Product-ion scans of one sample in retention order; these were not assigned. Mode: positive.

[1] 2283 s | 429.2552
Large: 429.2559. Medium: 373.1932. Small: 359.0293; 317.1306; 411.3632; 341.0186; 98.9844; 149.0450.

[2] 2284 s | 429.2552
Large: 373.2992. Medium: 341.1522. Small: 393.4645; 319.0364; 303.2973; 374.2610.

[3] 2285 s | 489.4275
Large: 433.4508; 472.5001. Medium: 470.7032; 453.6910; 480.8576; 401.3372; 434.3295. Small: 349.6989; 425.6729; 430.5179.

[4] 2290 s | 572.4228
Large: 514.5422; 554.7142. Medium: 485.4368; 553.7405; 515.5045; 555.5846. Small: 516.4699; 536.7524; 513.5793; 537.6494.

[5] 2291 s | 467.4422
Large: 411.4516. Medium: 450.5226; 421.4997. Small: 437.6664; 299.3518; 423.4778; 459.2517; 364.7728; 435.7143; 397.4727.

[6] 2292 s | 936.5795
Large: 918.9482; 919.8766. Medium: 878.9401; 824.9944; 876.8121; 669.7870; 673.8412; 797.7969; 861.1835; 823.8497.

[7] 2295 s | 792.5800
Large: 227.2007. Medium: 775.7792; 227.8381; 774.9293.

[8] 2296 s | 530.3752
Large: 429.2556. Medium: 485.3186; 373.1932.

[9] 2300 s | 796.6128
Large: 227.9240. Medium: 359.3584; 779.8102; 762.7711; 778.8788; 271.2762; 737.7078. Small: 184.1821; 655.8021; 403.4450.

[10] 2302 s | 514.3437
Large: 458.4142. Medium: 402.3410.

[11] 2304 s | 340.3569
Large: 267.3164; 74.0855. Medium: 323.3922; 280.3030; 283.1187. Small: 140.1171; 305.3731; 88.0788; 137.1474.

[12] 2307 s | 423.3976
Large: 363.4422; 406.4677; 366.6984; 137.1630; 151.1949; 109.1483. Medium: 365.4441; 223.2671; 153.1568; 381.4678.

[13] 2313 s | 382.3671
Large: 323.3310; 382.3714. Medium: 354.3729; 340.3571; 364.3566; 113.0599. Small: 270.3159; 352.3576; 312.3259; 156.0656.

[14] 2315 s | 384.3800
Large: 367.3897; 103.0728. Medium: 337.3624; 282.3214; 114.0588; 175.1669; 349.4285; 325.3950; 254.3102; 268.3297.

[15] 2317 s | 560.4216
Large: 473.4746; 542.6072; 541.5789; 515.5348. Medium: 503.5913; 441.4570; 504.4539; 442.5092; 498.5536; 543.5771.

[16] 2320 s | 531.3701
Large: 473.4588. Medium: 513.6635; 475.6505. Small: 474.5401; 515.6191; 417.5094.

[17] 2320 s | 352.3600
Large: 109.1364; 324.6894; 198.2305; 295.8032. Medium: 297.0633; 192.0708; 225.2775; 265.2337; 249.7446; 281.8862.

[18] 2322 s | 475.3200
Large: 363.1990; 362.1974; 419.2619. Medium: 418.2608; 361.1903. Small: 365.8810; 408.1042; 219.8806; 244.7890; 415.9692.

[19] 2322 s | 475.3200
Large: 418.4567; 419.4273. Medium: 417.4862. Small: 362.3633; 363.3510.

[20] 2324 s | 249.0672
Large: 132.1399. Medium: 192.0764; 176.2178; 189.2052; 213.2335; 138.8640; 221.0539. Small: 137.1103; 206.2356; 232.2345.

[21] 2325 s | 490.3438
Large: 473.5611. Medium: 474.5380; 433.6633. Small: 455.6993; 435.5320; 483.1994; 363.3683.

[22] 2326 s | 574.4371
Large: 474.4925; 473.4943; 475.4836; 517.5422. Medium: 556.6592; 516.5355; 518.4978; 555.6099; 255.2726; 515.6183.

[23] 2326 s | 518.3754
Large: 418.2588; 474.3208. Medium: 362.1962; 417.2548; 361.1933. Small: 182.1538; 199.1805; 473.3183.

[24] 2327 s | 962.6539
Large: 944.8730; 945.8854; 699.8417; 919.4757. Medium: 877.8878; 903.3763; 793.4843; 774.8408; 888.9353; 850.1637.

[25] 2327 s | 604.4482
Large: 132.1341. Medium: 586.6315; 492.5539; 587.6093; 548.7834. Small: 473.4971; 585.7087; 569.5925; 491.6567; 546.7587.

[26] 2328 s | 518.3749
Large: 417.2555; 361.1927; 473.3182.

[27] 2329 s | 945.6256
Large: 473.4283. Medium: 417.3890; 361.2898. Small: 474.1129.

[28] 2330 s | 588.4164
Large: 570.6760; 473.3858; 530.5662. Medium: 571.6585; 569.7274; 528.5775; 532.4096; 529.7577; 474.4904; 543.6391.

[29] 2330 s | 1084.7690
Large: 255.2975. Medium: 227.2591; 1068.0879. Small: 1067.4760.

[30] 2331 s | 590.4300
Large: 573.6976; 572.6785. Medium: 545.6271; 574.7665; 571.8339; 575.7982; 530.7119; 554.7526; 532.6504; 531.7231.

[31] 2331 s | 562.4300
Large: 544.6474; 543.7220; 474.5095. Medium: 475.5181; 473.5735; 518.5967; 500.5811; 504.7379; 502.7427; 467.3978.

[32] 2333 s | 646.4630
Large: 174.2182; 628.5703. Medium: 156.1881; 548.6956. Small: 629.6770; 541.7486; 586.5386.

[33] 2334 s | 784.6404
Large: 473.4176. Medium: 725.6619; 417.3295. Small: 184.0867; 766.6693; 599.7678.

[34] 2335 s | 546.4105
Large: 417.2557; 361.1927. Medium: 473.3184. Small: 364.1759; 95.0858; 121.1013; 418.2605; 109.1013.

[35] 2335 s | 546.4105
Large: 473.4444. Medium: 489.6954; 474.4857; 529.5291. Small: 528.6009; 527.6044; 490.5163.

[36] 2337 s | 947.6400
Large: 361.1920; 362.1962. Medium: 286.9902; 363.1991; 418.2592; 417.2552; 419.2616; 305.1310; 306.1336. Small: 284.3303.

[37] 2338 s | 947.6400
Large: 474.5273; 473.5184; 475.5071. Medium: 418.4282; 362.3525; 417.4270; 361.3684; 419.4258. Small: 363.3537.

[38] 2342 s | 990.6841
Large: 973.0352. Medium: 930.8792; 672.7731; 571.1812; 634.5303; 829.0464; 905.6746; 889.6975; 432.2951; 934.8967.

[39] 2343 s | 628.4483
Large: 156.1348. Medium: 473.4391; 555.6335. Small: 610.7442; 611.6808.

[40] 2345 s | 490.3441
Large: 473.5607; 472.6989. Medium: 434.1219; 403.0938. Small: 444.8960; 319.3052; 356.3954; 471.7393; 454.6621; 164.1864.

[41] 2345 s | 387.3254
Large: 219.2401; 173.2010. Medium: 370.4356; 243.2816; 203.0050; 149.1671. Small: 173.8973; 317.3424; 345.4201; 215.2594.

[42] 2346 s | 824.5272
Large: 765.7322; 806.8241. Medium: 711.8495; 764.8113; 781.8030; 712.8707; 255.2185; 788.7943; 639.7678; 683.7505.

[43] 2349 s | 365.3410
Large: 109.1013; 123.1170; 137.1325; 95.0857; 151.1482. Medium: 113.0598; 155.1068; 97.1013; 111.1170; 347.3308.

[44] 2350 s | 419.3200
Large: 363.3740; 293.3300; 275.2012; 127.1364. Medium: 362.4258; 167.0855; 149.0688. Small: 364.1912.

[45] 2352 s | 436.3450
Large: 419.4714. Medium: 418.5154; 391.4499. Small: 338.4211.

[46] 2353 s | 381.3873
Large: 309.3269; 349.3584. Medium: 381.3852. Small: 352.3582; 332.3318.

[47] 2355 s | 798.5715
Large: 184.1352; 780.7596. Small: 739.7686; 781.5652.

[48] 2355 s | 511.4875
Large: 140.1436. Medium: 511.4844; 213.1600. Small: 494.4814; 478.4861; 477.4797.

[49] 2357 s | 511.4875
Large: 494.6638. Medium: 140.1791; 213.2276; 477.6642; 478.6677; 455.4313. Small: 493.6534.

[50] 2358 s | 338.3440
Large: 322.0707. Medium: 304.1204; 195.2462. Small: 255.0385.

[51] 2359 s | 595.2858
Large: 578.4560. Medium: 577.8306; 322.1891; 576.8015. Small: 539.5846; 535.6011.

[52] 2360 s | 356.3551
Large: 321.3694; 339.4012. Medium: 296.3420; 103.0949; 299.2333; 269.1578. Small: 227.2726; 271.3296; 160.1969; 308.2990.

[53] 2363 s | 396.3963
Large: 379.4267. Medium: 123.1509; 354.4360; 298.3615; 130.0882. Small: 361.4178; 253.2629; 209.1610; 210.2490.

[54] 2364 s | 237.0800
Large: 195.0363; 116.9682. Medium: 237.0832. Small: 134.9787.

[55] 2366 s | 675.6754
Large: 184.0735. Medium: 338.3411; 321.3164; 185.0782; 303.3020. Small: 391.7331; 111.8822; 435.0913; 152.9831; 97.1013.

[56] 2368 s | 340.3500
Large: 305.3795. Medium: 164.1916; 163.2107; 149.1893; 178.1947; 185.2212; 150.1645; 142.1266. Small: 268.3090; 206.2499.

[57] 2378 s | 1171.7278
Large: 1060.1262; 1087.1572; 910.8422; 1153.8483. Medium: 1128.1565; 780.9863; 1007.0852; 680.0024; 864.9709; 1111.8477.

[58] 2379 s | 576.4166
Large: 558.6666; 557.6961. Medium: 559.5209; 489.5471; 531.5938; 517.6306. Small: 520.5164; 476.4681; 540.6531; 539.6646.

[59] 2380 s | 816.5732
Large: 798.8431. Medium: 782.8601; 631.8113; 780.8081. Small: 184.1558; 702.7677; 662.7588; 675.6949; 799.8737.

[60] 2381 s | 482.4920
Large: 464.5529; 465.5149. Medium: 169.1737; 463.5419; 447.5317; 424.4872; 426.4256. Small: 436.6698; 438.2848; 393.4848.

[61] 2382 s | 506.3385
Large: 487.6584; 470.6831; 373.4482. Medium: 448.6594; 450.5327; 462.5028; 474.6533; 392.6724; 449.6767; 205.2483.

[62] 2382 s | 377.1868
Large: 321.3431. Small: 320.6566.

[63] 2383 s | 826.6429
Large: 489.4111; 641.6843; 808.8513. Medium: 767.7306; 739.7330; 712.7458; 714.9508; 433.4025; 768.8401; 685.8385.

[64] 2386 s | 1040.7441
Large: 1023.9279. Medium: 1023.1453; 271.3043; 359.3583; 559.5613; 531.5277. Small: 1040.7549; 299.3699; 515.5350; 797.8506.

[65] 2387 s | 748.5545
Large: 227.2661; 731.7448. Medium: 227.9189; 731.0042. Small: 184.1014.

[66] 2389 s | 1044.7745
Large: 255.3012. Medium: 255.9477; 1028.0385. Small: 387.4543; 271.3104.

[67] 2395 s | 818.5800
Large: 800.8313. Medium: 784.8132; 184.1812. Small: 633.7813; 704.7300.

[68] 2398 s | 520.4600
Large: 407.4593. Medium: 406.4845; 408.4344. Small: 364.4514.

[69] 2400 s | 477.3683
Large: 421.5107. Medium: 460.5360; 431.5205; 401.4888; 417.6699; 123.1429; 193.2339. Small: 364.4012; 165.1567; 109.0461.

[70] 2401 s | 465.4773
Large: 140.1747; 409.4702. Medium: 448.4126; 446.6595; 429.5270. Small: 433.6616.

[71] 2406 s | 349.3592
Large: 331.4102. Medium: 123.1410; 291.3245; 111.1273; 109.1385; 149.1665; 265.3003; 167.1877. Small: 332.4010; 247.2615.

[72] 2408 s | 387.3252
Large: 201.2137. Medium: 370.4214. Small: 219.2147; 201.9062; 173.1567.

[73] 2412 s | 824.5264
Large: 806.8364; 765.7968. Medium: 184.0823; 639.7280; 739.7378; 807.9095; 815.9314; 764.8538; 712.8403; 792.8116.

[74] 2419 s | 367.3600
Large: 311.2843; 123.1218. Medium: 111.0858; 125.1612; 199.2534; 139.1470; 307.3443; 151.1837; 137.1702; 83.1189.

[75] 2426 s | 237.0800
Large: 195.0362; 116.9681. Medium: 237.0833. Small: 134.9786.

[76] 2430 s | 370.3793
Large: 329.1703; 353.3650. Medium: 195.0522; 295.1946; 328.2772; 334.4133; 343.2545; 283.2353; 284.9389. Small: 307.3606.

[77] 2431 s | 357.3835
Large: 313.1540. Medium: 301.3094; 245.2268; 231.2789. Small: 269.2409; 314.0161; 203.1096; 296.8905; 257.3092; 239.2422.

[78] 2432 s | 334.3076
Large: 316.3643. Medium: 317.3735. Small: 292.3336; 277.2576; 208.2065; 95.9960; 301.3324; 165.1895; 275.1956; 137.1243.

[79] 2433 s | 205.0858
Large: 135.1198; 187.1962. Medium: 202.0052; 164.0402. Small: 104.1237; 131.1276; 106.9217.

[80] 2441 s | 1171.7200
Large: 1154.0865; 817.5314; 1081.6420; 1086.9095. Medium: 998.0564; 887.9758; 934.0135; 906.1675; 1060.1274; 1016.4816.

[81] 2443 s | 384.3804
Large: 367.4554; 365.6890. Medium: 337.3671; 175.1769; 336.7318; 349.4140; 229.2839. Small: 357.3892; 273.2961; 257.3047.

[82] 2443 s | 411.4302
Large: 217.1217; 369.4572; 380.4509; 323.3842; 337.3878; 352.4359; 201.1896; 215.2215; 243.2300; 239.2193.

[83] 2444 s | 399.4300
Large: 383.4368; 191.0684; 232.2423; 231.2373; 300.3026. Medium: 274.2787; 299.1628; 365.4255; 218.2425; 255.2734.

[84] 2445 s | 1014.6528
Large: 528.7002. Medium: 852.7291; 690.7642; 510.7220. Small: 996.8873.

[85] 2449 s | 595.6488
Large: 539.2565; 483.2664. Medium: 483.1907. Small: 427.2025; 184.0739; 123.0423; 578.5439; 474.7834.

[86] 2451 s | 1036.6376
Large: 874.8286. Medium: 875.8777.

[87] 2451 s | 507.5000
Large: 499.1071; 227.2876. Medium: 451.4702; 449.6734. Small: 253.1620; 475.6571; 193.2389; 472.5707; 151.1222; 419.6927.

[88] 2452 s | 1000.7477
Large: 255.2319; 227.2007.

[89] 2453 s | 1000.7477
Large: 227.2848. Medium: 983.9551. Small: 387.4171; 359.3628; 299.3107; 271.2878.

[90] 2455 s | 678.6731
Large: 184.0733. Medium: 185.0770; 186.0776.

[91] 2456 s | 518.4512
Large: 518.4540. Medium: 406.3290. Small: 264.2690; 363.3236; 405.3212; 251.1982; 364.3263; 203.1068; 277.2135; 502.4232.

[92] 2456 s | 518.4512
Large: 406.4340. Medium: 405.4983; 501.5650; 473.4985; 500.6021. Small: 291.1996; 407.0463; 251.2818; 502.5719.

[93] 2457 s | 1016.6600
Large: 854.8711; 530.7531; 529.6821; 528.7668. Medium: 692.7795; 853.7095; 547.7244; 999.0272; 691.7817; 511.6968.

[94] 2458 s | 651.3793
Large: 539.2556; 595.3182. Medium: 184.0734; 651.3812; 483.1937. Small: 185.0771.

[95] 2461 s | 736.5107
Large: 718.7766. Medium: 184.1424; 719.7117; 595.6827; 621.4810; 718.0084; 678.7251; 677.7251; 691.7413; 373.3367.

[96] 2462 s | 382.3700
Large: 311.1204. Medium: 341.3234; 312.6774; 312.0082; 269.1902. Small: 353.6676.

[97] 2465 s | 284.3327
Large: 265.8326; 242.2761; 225.2503. Medium: 155.8259; 153.9600; 183.2194; 238.2948; 211.0921; 112.8645; 199.2505.

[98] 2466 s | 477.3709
Large: 421.5179; 460.4547. Medium: 433.6725; 151.1223; 123.0781; 447.6639; 379.4097; 365.4302; 393.4395; 461.3085.

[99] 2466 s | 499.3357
Large: 443.2711. Medium: 499.3341; 387.2085.

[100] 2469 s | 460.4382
Large: 131.0976. Medium: 113.0953; 404.3947; 443.5285. Small: 403.4572; 377.6673; 155.1788.

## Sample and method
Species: Homo sapiens
Mass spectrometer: LTQ Orbitrap Velos
Preparation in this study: MPLEx chloroform/methanol extraction of cell monolayers; lipid (organic) phase analysed by LC-MS/MS on an LTQ Orbitrap Velos, positive mode, HSS T3 column.
Study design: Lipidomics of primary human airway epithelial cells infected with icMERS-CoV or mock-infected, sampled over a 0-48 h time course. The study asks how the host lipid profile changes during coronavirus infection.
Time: 12 h
Treatment: icMERS-CoV infection
Material: primary human airway epithelial cells
Method: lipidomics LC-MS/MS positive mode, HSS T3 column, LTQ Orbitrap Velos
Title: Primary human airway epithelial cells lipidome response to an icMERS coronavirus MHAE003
